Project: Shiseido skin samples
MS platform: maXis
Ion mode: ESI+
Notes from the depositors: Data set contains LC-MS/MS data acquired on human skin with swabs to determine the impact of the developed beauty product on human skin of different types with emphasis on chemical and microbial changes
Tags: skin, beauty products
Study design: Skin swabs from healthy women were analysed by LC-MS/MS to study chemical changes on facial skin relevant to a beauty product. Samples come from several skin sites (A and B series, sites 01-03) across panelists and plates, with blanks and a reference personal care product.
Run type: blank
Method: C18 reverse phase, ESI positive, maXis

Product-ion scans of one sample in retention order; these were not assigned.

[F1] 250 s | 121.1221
strong (>30%): 103.1112 121.1227
medium (5-30%): 79.0757 84.9602 102.9722

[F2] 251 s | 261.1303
strong (>30%): 176.9803 179.0221 194.9897 219.0257 261.1309
medium (5-30%): 84.9607 120.9827 143.0002 158.9725 161.0074 177.9825 195.0208 195.9897 200.0438 203.0973 220.0280 237.0355 241.9851

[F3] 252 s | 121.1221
strong (>30%): 79.0776 103.1125 121.1211
medium (5-30%): 80.0787 102.9711

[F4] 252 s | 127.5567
strong (>30%): 116.0454

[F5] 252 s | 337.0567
strong (>30%): 198.9336 216.9351 234.9545 239.1329 252.9622 253.9574 295.0051
medium (5-30%): 151.0957 173.1301 201.1165 235.0629 235.9660 241.0211 276.9986 279.1048 307.1388 319.2816 335.2291

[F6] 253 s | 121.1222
strong (>30%): 103.1112 121.1222
medium (5-30%): 79.0759 102.9700 103.0616

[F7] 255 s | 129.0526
strong (>30%): 129.0509
medium (5-30%): 111.0837

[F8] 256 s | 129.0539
strong (>30%): 129.0517
medium (5-30%): 96.0356 105.0183

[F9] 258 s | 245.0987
strong (>30%): 245.0982
medium (5-30%): 158.0937 159.0755 162.0007 203.0415
weak (<5%): 102.0275 201.9742 241.0773

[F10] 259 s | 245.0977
strong (>30%): 143.9939 162.0048 181.0370 245.0995
medium (5-30%): 100.9959 125.9921 157.1089 163.0296 179.0198 179.0401 185.0790 185.1168 188.0117 203.0329 203.0998 204.0435 205.0579 229.1343

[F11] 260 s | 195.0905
strong (>30%): 89.0571 116.0498 119.0131 151.0956 153.0446 154.0243 193.0720
medium (5-30%): 131.9745 179.1277

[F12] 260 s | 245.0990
strong (>30%): 84.9593 123.0112 162.0134 163.0101 166.9570 168.0066 179.0396 181.0369 185.0343 187.0901 201.0395 203.0276 227.1613 243.1212
medium (5-30%): 164.1031
